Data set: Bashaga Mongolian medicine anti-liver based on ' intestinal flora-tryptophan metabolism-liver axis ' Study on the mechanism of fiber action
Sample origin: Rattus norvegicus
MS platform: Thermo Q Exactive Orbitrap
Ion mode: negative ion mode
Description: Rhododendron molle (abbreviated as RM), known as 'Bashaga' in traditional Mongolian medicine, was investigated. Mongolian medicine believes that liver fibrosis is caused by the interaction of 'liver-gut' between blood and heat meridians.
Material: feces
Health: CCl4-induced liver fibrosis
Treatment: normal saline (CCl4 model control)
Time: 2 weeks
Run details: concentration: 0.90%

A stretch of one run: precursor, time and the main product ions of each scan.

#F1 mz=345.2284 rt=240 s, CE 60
<m_z>345.2267 125.0957 83.0214 302.9948 229.7717 139.9921 153.9371 54.0010 237.9438</m_z>
<rel_int>100 73 59 58 56 53 51 50 49</rel_int>

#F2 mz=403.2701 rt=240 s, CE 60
<m_z>96.9588 290.2463 282.0927 115.0640 132.8255 145.8583</m_z>
<rel_int>100 34 33 31 27 24</rel_int>

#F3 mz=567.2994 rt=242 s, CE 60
<m_z>79.9559 95.9509 96.9586 100.9768 464.3814 61.9869 542.4635 241.9230 72.9151</m_z>
<rel_int>100 94 81 8 8 8 7 7 6</rel_int>

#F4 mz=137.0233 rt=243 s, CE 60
<m_z>93.0333 65.0383 94.0366 92.3420 99.5889 89.5908 58.1815</m_z>
<rel_int>100 11 4 3 2 1 1</rel_int>

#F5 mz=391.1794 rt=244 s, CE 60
<m_z>80.9639 79.9559 78.9576 63.9607 138.9779</m_z>
<rel_int>100 58 20 7 7</rel_int>

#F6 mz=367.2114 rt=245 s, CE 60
<m_z>92.3444 92.3393 161.1861 161.0733 181.6770 67.2829 55.7983 65.2863</m_z>
<rel_int>100 61 55 52 51 51 43 42</rel_int>

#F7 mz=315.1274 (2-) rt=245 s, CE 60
<m_z>79.9560 95.9511 96.9587 92.3413 85.2795 376.8329 257.4014 96.2836 90.8092 140.8112</m_z>
<rel_int>100 58 50 12 10 10 10 9 9 8</rel_int>

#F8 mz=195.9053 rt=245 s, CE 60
<m_z>103.9189 61.9870 160.8414 104.9191</m_z>
<rel_int>100 21 8 2</rel_int>

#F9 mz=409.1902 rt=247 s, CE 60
<m_z>80.9637 79.9558 96.9586 279.7326 380.2571 363.8826 251.7203 85.8769</m_z>
<rel_int>100 39 32 7 6 6 6 5</rel_int>

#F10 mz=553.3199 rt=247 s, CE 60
<m_z>79.9560 96.9588 95.9509 170.9006 393.3997 432.1389 54.0297</m_z>
<rel_int>100 95 84 8 8 8 6</rel_int>

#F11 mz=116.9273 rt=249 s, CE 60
<m_z>99.9244 116.9273 100.9244 92.3441 84.1463 51.7112 52.2625</m_z>
<rel_int>100 17 8 2 2 2 1</rel_int>

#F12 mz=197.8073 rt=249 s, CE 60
<m_z>162.8379 160.8411 61.9869 103.9185 104.9192 82.9572</m_z>
<rel_int>100 39 30 5 4 3</rel_int>

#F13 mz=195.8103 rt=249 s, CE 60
<m_z>103.9188 61.9869 160.8409 104.9191</m_z>
<rel_int>100 21 13 1</rel_int>

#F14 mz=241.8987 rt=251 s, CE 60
<m_z>103.9189 61.9869 92.3448 104.9193</m_z>
<rel_int>100 19 1 1</rel_int>

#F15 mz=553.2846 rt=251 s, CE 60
<m_z>96.9586 79.9558 95.9508 531.5693 520.9962 190.8887 61.9871</m_z>
<rel_int>100 59 40 8 8 8 7</rel_int>

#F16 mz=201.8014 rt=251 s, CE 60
<m_z>100.0893 127.8814 68.0705 59.0757 138.9159 86.9123</m_z>
<rel_int>100 92 92 88 88 86</rel_int>

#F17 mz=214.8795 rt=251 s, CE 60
<m_z>122.8929 61.9869 144.0081 123.8932 103.9191</m_z>
<rel_int>100 61 9 1 1</rel_int>

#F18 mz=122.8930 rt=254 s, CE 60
<m_z>117.0567 80.2213 92.3404 95.6203 115.4520 85.9143 50.3601 62.1321 50.7250</m_z>
<rel_int>100 100 99 99 96 89 88 83 76</rel_int>

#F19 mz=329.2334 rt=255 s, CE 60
<m_z>151.0026 161.0237 271.0254 329.2330 65.0017 79.9561 215.0354 171.1013</m_z>
<rel_int>100 95 72 64 51 45 45 37</rel_int>

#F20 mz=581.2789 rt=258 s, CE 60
<m_z>96.9587 79.9558 358.7713 134.9644 527.7003 95.9509 63.0482</m_z>
<rel_int>100 25 20 19 19 18 18</rel_int>

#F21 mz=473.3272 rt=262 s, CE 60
<m_z>92.3406 92.3457 473.3297 213.3966 146.0615 172.4402 155.7827 57.4388 62.3240 53.0861</m_z>
<rel_int>100 58 56 42 41 39 35 35 32 32</rel_int>

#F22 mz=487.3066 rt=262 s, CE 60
<m_z>96.9585 214.2702 61.9869 403.1578 429.7131 187.0586 70.9913</m_z>
<rel_int>100 26 23 23 22 19 17</rel_int>

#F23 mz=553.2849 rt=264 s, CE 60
<m_z>96.9588 79.9562 412.3805 244.2925 481.3126 132.9370 158.1588</m_z>
<rel_int>100 15 8 8 7 7 6</rel_int>

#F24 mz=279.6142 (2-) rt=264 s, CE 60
<m_z>96.9588 79.9560 126.9041 106.9792 275.8686 401.5214 345.3662 266.9727 176.1006 305.7440</m_z>
<rel_int>100 75 11 8 7 7 6 6 6 6</rel_int>

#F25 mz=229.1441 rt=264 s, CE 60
<m_z>120.8353 137.0368 50.9500 121.1321</m_z>
<rel_int>100 94 91 83</rel_int>

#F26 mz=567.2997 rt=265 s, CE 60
<m_z>96.9587 79.9559 95.9508 76.0667 255.0179 170.1424 60.9766</m_z>
<rel_int>100 43 16 9 9 9 8</rel_int>

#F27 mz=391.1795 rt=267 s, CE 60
<m_z>80.9639 79.9558 78.9576 233.8833 267.7834 114.9537 275.3239 61.9475 165.9111</m_z>
<rel_int>100 15 15 12 9 9 9 9 9</rel_int>

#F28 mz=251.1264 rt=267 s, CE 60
<m_z>92.3422 96.6769 183.1385 54.1496 52.4286 128.3488</m_z>
<rel_int>100 90 90 77 77 74</rel_int>

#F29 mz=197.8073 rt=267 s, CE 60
<m_z>162.8382 160.8413 61.9869 103.9184 171.9874 87.9661 197.8056 77.0653</m_z>
<rel_int>100 33 15 4 3 2 2 2</rel_int>

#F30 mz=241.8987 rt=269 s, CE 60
<m_z>103.9189 61.9869 92.3418 104.9195</m_z>
<rel_int>100 22 1 1</rel_int>

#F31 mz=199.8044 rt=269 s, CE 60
<m_z>162.8381 164.8351 61.9869 125.0610 66.9801</m_z>
<rel_int>100 92 11 7 7</rel_int>

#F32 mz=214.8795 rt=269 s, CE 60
<m_z>122.8929 61.9870 144.0080 123.8934 103.9189</m_z>
<rel_int>100 55 7 2 1</rel_int>

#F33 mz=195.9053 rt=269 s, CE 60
<m_z>103.9188 160.8410 61.9869 157.1047</m_z>
<rel_int>100 27 20 1</rel_int>

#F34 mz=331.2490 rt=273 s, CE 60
<m_z>99.0796 57.0331 177.2203 331.2477 105.9970 79.9556 62.0838</m_z>
<rel_int>100 79 73 68 66 60 55</rel_int>

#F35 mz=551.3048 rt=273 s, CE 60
<m_z>79.9559 96.9586 95.9508 61.9869 533.7646 147.9021 300.9758</m_z>
<rel_int>100 68 66 15 12 11 11</rel_int>

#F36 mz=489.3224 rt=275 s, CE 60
<m_z>83.0487 234.0766 112.1833 100.3768 133.1255 62.6816 118.4317 57.0953 52.6973</m_z>
<rel_int>100 66 61 50 49 48 46 45 40</rel_int>

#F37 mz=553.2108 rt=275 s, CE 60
<m_z>96.9588 79.9560 61.9869 95.9511 524.9266 241.0161 154.1367 50.9032</m_z>
<rel_int>100 39 16 12 7 6 6 4</rel_int>

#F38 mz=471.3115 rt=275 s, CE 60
<m_z>96.9587 61.9867 456.7780 279.8663 132.8880 54.9829</m_z>
<rel_int>100 17 13 13 12 11</rel_int>

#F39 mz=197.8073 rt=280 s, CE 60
<m_z>162.8380 160.8407 61.9869 103.9188 187.7735</m_z>
<rel_int>100 34 13 4 3</rel_int>

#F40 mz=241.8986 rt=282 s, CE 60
<m_z>103.9188 61.9869 104.9194</m_z>
<rel_int>100 19 2</rel_int>

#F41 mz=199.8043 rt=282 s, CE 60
<m_z>164.8353 162.8382 165.1930 87.9637</m_z>
<rel_int>100 83 9 8</rel_int>

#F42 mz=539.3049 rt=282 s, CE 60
<m_z>96.9586 79.9558 284.3341 335.9639 120.1073 82.0841</m_z>
<rel_int>100 14 4 4 3 3</rel_int>

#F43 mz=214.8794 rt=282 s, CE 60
<m_z>122.8929 61.9870 144.0079 123.8932</m_z>
<rel_int>100 58 13 1</rel_int>

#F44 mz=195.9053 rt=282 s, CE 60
<m_z>103.9188 160.8412 61.9869 104.9192</m_z>
<rel_int>100 39 20 2</rel_int>

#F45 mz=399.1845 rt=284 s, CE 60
<m_z>79.9558 95.9509 92.3415 171.6561 66.4512 51.4308 262.8849 105.1490</m_z>
<rel_int>100 11 9 6 5 5 5 5</rel_int>

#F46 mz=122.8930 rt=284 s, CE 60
<m_z>87.0711 103.0600 82.0257 93.0680</m_z>
<rel_int>100 93 79 78</rel_int>

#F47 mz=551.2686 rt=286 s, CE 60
<m_z>79.9559 96.9587 95.9509 83.0487 163.0054 238.0811 80.9636 338.9966 411.4519 293.2784</m_z>
<rel_int>100 63 42 22 9 6 6 6 6 6</rel_int>

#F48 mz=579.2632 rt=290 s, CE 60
<m_z>79.9559 96.9587 95.9505 374.7903 204.0040 90.9526 521.0401 375.2409 83.0481 70.8899</m_z>
<rel_int>100 20 16 16 15 14 13 13 13 12</rel_int>

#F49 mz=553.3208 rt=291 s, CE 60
<m_z>79.9559 96.9586 95.9507 174.1541 113.1365 75.9206 83.0489</m_z>
<rel_int>100 83 17 8 8 7 7</rel_int>

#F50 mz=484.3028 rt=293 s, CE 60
<m_z>61.9869 189.9023 117.8815 210.1047 77.9315</m_z>
<rel_int>100 3 3 3 3</rel_int>

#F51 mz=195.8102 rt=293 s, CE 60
<m_z>103.9189 160.8411 61.9869</m_z>
<rel_int>100 45 21</rel_int>

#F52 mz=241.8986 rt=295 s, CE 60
<m_z>103.9189 61.9869 104.9192</m_z>
<rel_int>100 21 2</rel_int>

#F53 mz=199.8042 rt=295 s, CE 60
<m_z>162.8381 164.8352 92.3441 61.9869 92.3387 90.7899 58.4452 66.5747 82.3514 55.3993</m_z>
<rel_int>100 69 29 10 7 6 5 5 5 5</rel_int>

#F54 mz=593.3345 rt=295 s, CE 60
<m_z>560.6165 521.0128 379.1938 90.9071 162.1092 85.8723</m_z>
<rel_int>100 94 88 77 76 71</rel_int>

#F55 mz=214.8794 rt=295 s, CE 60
<m_z>122.8929 61.9869 144.0081</m_z>
<rel_int>100 52 10</rel_int>

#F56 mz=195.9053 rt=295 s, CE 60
<m_z>103.9188 160.8409 61.9869</m_z>
<rel_int>100 43 19</rel_int>

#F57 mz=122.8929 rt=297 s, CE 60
<m_z>92.3442 121.0397 85.4809 93.1531 61.4081 81.7957</m_z>
<rel_int>100 21 19 19 16 15</rel_int>

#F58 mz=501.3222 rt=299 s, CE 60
<m_z>422.2769 121.8620 136.1311 80.0847</m_z>
<rel_int>100 93 91 84</rel_int>

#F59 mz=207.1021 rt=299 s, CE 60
<m_z>61.9869 149.0595 177.0550 65.0383 196.9633</m_z>
<rel_int>100 26 12 7 6</rel_int>

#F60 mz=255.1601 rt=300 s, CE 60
<m_z>92.3445 209.3074 111.6016 70.2336 144.9931 74.6336 53.6473</m_z>
<rel_int>100 87 85 77 77 75 70</rel_int>

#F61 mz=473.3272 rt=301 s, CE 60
<m_z>367.0239 308.4769 121.7385 148.7638 163.7688 143.7461 54.8263</m_z>
<rel_int>100 97 93 93 92 92 85</rel_int>

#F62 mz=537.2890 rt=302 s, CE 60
<m_z>96.9587 79.9558 455.1259 493.0731 107.0518</m_z>
<rel_int>100 48 9 9 7</rel_int>

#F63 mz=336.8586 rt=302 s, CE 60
<m_z>92.3423 121.9006 165.8408 115.6895 65.4147 210.0062 125.2937 110.3379 61.4686</m_z>
<rel_int>100 93 93 91 90 88 85 79 70</rel_int>

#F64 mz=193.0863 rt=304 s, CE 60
<m_z>101.9235 177.0548 61.9869 150.1825</m_z>
<rel_int>100 69 46 10</rel_int>

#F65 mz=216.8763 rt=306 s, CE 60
<m_z>124.8900 61.9869 116.9230 119.9762 187.9355 70.0920 143.0101</m_z>
<rel_int>100 64 3 2 2 2 2</rel_int>

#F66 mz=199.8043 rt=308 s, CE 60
<m_z>162.8378 164.8351 61.9868 144.8725 82.0257</m_z>
<rel_int>100 82 9 8 6</rel_int>

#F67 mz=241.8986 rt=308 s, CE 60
<m_z>103.9188 61.9869 104.9194</m_z>
<rel_int>100 19 2</rel_int>

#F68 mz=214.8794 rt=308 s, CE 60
<m_z>122.8929 61.9869 144.0076 123.8934</m_z>
<rel_int>100 51 13 1</rel_int>

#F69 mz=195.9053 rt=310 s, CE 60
<m_z>103.9189 160.8411 61.9869 104.9192 158.8459</m_z>
<rel_int>100 43 19 1 1</rel_int>

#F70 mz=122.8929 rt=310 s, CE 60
<m_z>91.2852 96.3939 74.0743 53.5672 53.3472</m_z>
<rel_int>100 84 73 73 68</rel_int>

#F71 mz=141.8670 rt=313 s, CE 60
<m_z>92.3444 121.0918 73.4030 67.8348</m_z>
<rel_int>100 77 69 67</rel_int>

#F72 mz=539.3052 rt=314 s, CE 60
<m_z>96.9586 79.9557 230.0036 520.9697 61.9864 315.7064 159.0189 173.1032 77.9082</m_z>
<rel_int>100 12 11 10 10 9 9 9 8</rel_int>

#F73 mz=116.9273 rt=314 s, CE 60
<m_z>99.9244 116.9269 100.9246 56.9101</m_z>
<rel_int>100 12 11 3</rel_int>

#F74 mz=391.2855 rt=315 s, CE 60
<m_z>391.2844 383.7668 205.9248 100.8586 66.0117</m_z>
<rel_int>100 20 20 18 16</rel_int>

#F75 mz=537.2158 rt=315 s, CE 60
<m_z>96.9587 391.2849 79.9558 445.2005 379.9784 213.2166 430.7309 272.1998 103.9186</m_z>
<rel_int>100 35 11 11 11 11 10 10 10</rel_int>

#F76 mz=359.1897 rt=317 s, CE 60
<m_z>79.9559</m_z>
<rel_int>100</rel_int>

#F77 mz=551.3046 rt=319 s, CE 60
<m_z>79.9558 96.9587 95.9509 160.8404 300.3025 157.9519 258.9004 84.9737 61.8882 66.9711</m_z>
<rel_int>100 86 47 23 21 19 19 19 18 16</rel_int>

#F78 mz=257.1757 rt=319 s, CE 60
<m_z>92.3423 99.9934 94.8440 160.4546 129.1876 80.9989 111.8356 75.5295 54.3219</m_z>
<rel_int>100 28 27 27 27 25 22 21 20</rel_int>

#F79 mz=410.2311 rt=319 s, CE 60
<m_z>78.9575 92.3415 97.8387 65.1554 51.5335 53.6407</m_z>
<rel_int>100 18 16 15 13 11</rel_int>

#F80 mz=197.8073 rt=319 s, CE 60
<m_z>162.8379 160.8411 61.9868 54.8974</m_z>
<rel_int>100 45 19 4</rel_int>

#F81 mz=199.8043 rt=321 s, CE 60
<m_z>162.8379 164.8348 92.3425 61.9868 94.6279 105.4154 122.3817 75.3085 55.5500 51.6886</m_z>
<rel_int>100 94 13 12 6 6 6 6 5 5</rel_int>

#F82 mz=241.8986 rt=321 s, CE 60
<m_z>103.9189 61.9869</m_z>
<rel_int>100 19</rel_int>

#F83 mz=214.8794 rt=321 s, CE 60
<m_z>122.8930 61.9869 144.0081</m_z>
<rel_int>100 61 13</rel_int>

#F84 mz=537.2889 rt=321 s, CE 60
<m_z>96.9587 79.9559 537.2876 95.9509 507.2415 80.9636 391.2836 445.2056 367.7882 521.0151</m_z>
<rel_int>100 23 12 8 7 2 2 1 1 1</rel_int>

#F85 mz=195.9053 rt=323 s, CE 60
<m_z>103.9189 160.8411 61.9870 104.9192</m_z>
<rel_int>100 61 23 1</rel_int>

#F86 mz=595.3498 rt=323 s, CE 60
<m_z>134.0963 59.0124 94.0648 124.0754 96.0807 120.0807 121.9238 207.0508 245.1672 69.8991</m_z>
<rel_int>100 97 34 29 16 15 7 7 7 6</rel_int>

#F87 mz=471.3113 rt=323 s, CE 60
<m_z>96.9587 397.3101 338.6951 461.8080 98.9188 314.1581 127.8344 126.1060</m_z>
<rel_int>100 24 19 18 17 16 16 15</rel_int>

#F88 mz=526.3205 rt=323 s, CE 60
<m_z>96.1023 142.0099 524.6787 186.1692 101.9087 218.1341</m_z>
<rel_int>100 91 90 82 78 74</rel_int>

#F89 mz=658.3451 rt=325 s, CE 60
<m_z>61.9869 304.3049 284.1513 552.3895 136.9724 159.1005</m_z>
<rel_int>100 3 3 3 3 2</rel_int>

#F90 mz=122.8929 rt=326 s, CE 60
<m_z>68.7221</m_z>
<rel_int>100</rel_int>

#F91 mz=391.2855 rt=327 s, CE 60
<m_z>391.2823 92.3403 92.3455 124.7641 160.7364 100.8360 295.6683 356.4057 167.4650 57.2958</m_z>
<rel_int>100 56 38 29 29 28 28 28 25 23</rel_int>

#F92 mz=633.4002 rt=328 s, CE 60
<m_z>75.0073 59.0123 210.8916 64.9242</m_z>
<rel_int>100 83 80 64</rel_int>

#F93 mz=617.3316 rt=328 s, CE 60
<m_z>159.1961 371.8644 82.9221 273.9550</m_z>
<rel_int>100 100 99 98</rel_int>

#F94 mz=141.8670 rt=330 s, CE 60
<m_z>92.3412 59.6583 90.0079 113.3379 100.1675</m_z>
<rel_int>100 29 25 24 23</rel_int>

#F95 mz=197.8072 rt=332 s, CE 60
<m_z>162.8380 160.8409 61.9868 101.0787 66.9119 50.9057</m_z>
<rel_int>100 33 13 2 2 1</rel_int>

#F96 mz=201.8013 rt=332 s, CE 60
<m_z>164.8351 92.3401 134.7724 185.2924 76.6600 125.3239 107.9875</m_z>
<rel_int>100 32 18 17 16 16 15</rel_int>

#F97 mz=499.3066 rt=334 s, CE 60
<m_z>284.7958 319.1172 75.0884 65.0186</m_z>
<rel_int>100 98 88 82</rel_int>

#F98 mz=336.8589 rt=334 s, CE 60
<m_z>87.9237 102.9474 58.9574 332.8215 312.7128 248.2828 119.9920</m_z>
<rel_int>100 59 51 48 44 41 39</rel_int>

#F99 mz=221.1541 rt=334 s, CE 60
<m_z>101.0088 182.7815 193.0489 61.9992</m_z>
<rel_int>100 94 83 79</rel_int>

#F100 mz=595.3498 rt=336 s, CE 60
<m_z>92.3425 100.1100 165.3518 568.4147 266.7462 54.7084 60.5633</m_z>
<rel_int>100 21 20 20 18 17 16</rel_int>
